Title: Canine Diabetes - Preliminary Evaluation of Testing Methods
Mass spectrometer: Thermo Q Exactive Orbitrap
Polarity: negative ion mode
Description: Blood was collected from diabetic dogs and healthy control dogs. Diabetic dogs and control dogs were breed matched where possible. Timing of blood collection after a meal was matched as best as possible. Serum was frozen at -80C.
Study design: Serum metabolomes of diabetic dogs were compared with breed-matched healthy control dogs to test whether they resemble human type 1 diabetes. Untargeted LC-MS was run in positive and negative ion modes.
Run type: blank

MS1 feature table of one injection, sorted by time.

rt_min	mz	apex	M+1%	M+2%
4.41	290.9480	2.0e4	-	-
4.41	304.9141	2.4e4	-	-
4.41	266.9448	2.2e4	-	-
4.42	178.9778	2.6e4	-	-
4.43	352.9308	2.0e4	-	-
4.43	130.0145	2.1e4	-	-
4.44	207.8366	2.7e4	-	-
4.45	202.9695	3.3e4	-	-
4.45	312.8952	2.4e4	-	-
4.46	140.9860	2.1e4	-	-
4.46	180.9989	2.0e4	-	-
4.48	323.9004	2.1e4	-	-
4.48	144.9440	2.1e4	-	-
4.48	117.0192	1.9e4	-	-
4.49	299.9177	2.2e4	-	-
4.51	207.8367	2.3e4	-	-
4.52	156.9625	1.9e4	-	-
4.53	152.9584	2.3e4	-	-
4.53	128.0354	2.0e4	-	-
4.54	100.9878	8.2e4	-	-
4.54	238.8918	2.1e4	-	-
4.54	88.8994	3.2e4	-	-
4.54	144.9775	2.6e4	-	-
4.55	89.0749	3.3e4	-	-
4.55	115.0400	2.1e4	-	-
4.56	318.8700	1.9e4	-	-
4.57	207.9310	2.3e4	-	-
4.57	144.9776	2.0e4	-	-
4.58	334.9208	5.1e4	-	-
4.58	178.9778	3.1e4	-	-
4.58	260.8975	2.4e4	-	-
4.60	208.9468	2.4e4	-	-
4.61	157.9785	2.7e4	-	-
4.63	304.9137	2.5e4	-	-
4.63	96.0087	2.0e4	-	-
4.64	320.8860	2.5e4	-	-
4.66	100.9878	9.1e4	-	-
4.67	330.9232	2.4e4	-	-
4.68	88.8994	2.9e4	-	-
4.68	231.9315	2.3e4	-	-
4.68	180.9989	2.2e4	-	-
4.71	203.9831	2.2e4	-	-
4.72	259.8158	2.1e4	-	-
4.72	156.9625	2.1e4	-	-
4.72	205.8396	2.1e4	-	-
4.72	263.9390	2.1e4	-	-
4.73	233.9053	2.0e4	-	-
4.73	290.9479	2.5e4	-	-
4.74	78.9585	2.0e4	-	-
4.75	88.8992	3.4e4	-	-
4.75	88.9011	2.2e4	-	-
4.76	188.9328	2.3e4	-	-
4.76	89.0750	3.5e4	-	-
4.77	206.9726	2.1e4	-	-
4.77	189.9991	2.5e4	-	-
4.78	138.9648	1.9e4	-	-
4.78	424.9201	2.3e4	-	-
4.79	91.0260	2.6e4	-	-
4.80	136.9322	2.6e4	-	-
4.80	374.9126	2.1e4	-	-
4.81	256.9550	1.9e4	-	-
4.81	202.9413	1.2e5	-	-
4.83	144.9775	2.5e4	-	-
4.83	152.9585	2.4e4	-	-
4.83	94.9715	2.0e4	-	-
4.84	99.0084	2.1e4	-	-
4.84	90.9802	2.7e4	-	-
4.84	88.8997	2.2e4	-	-
4.85	117.0192	2.0e4	-	-
4.86	299.9171	2.1e4	-	-
4.86	229.9158	2.0e4	-	-
4.86	103.0033	2.3e4	-	-
4.86	115.0400	2.2e4	-	-
4.86	74.9612	2.1e4	-	-
4.87	115.0148	2.4e4	-	-
4.88	88.8993	2.2e4	-	-
4.88	89.0751	1.9e4	-	-
4.88	170.8708	2.1e4	-	-
4.91	156.9625	2.4e4	-	-
4.91	374.9127	2.4e4	-	-
4.92	170.9421	2.0e4	-	-
4.93	144.9774	2.5e4	-	-
4.94	101.0071	2.2e4	-	-
4.94	91.0270	2.0e4	-	-
4.96	186.9172	2.0e4	-	-
4.97	88.8995	2.0e4	-	-
4.99	231.9782	2.5e4	-	-
4.99	111.9733	1.9e4	-	-
5.00	89.0752	2.3e4	-	-
5.01	330.9232	2.2e4	-	-
5.02	118.9872	5.2e4	-	-
5.02	206.9725	2.0e4	-	-
5.03	205.8398	2.5e4	-	-
5.04	88.8996	2.5e4	-	-
5.05	91.0268	2.5e4	-	-
5.05	203.9832	2.3e4	-	-
5.07	216.9298	6.9e4	-	-
5.07	222.9468	4.9e4	-	-
5.07	118.9922	2.0e4	-	-
5.08	152.9585	2.2e4	-	-
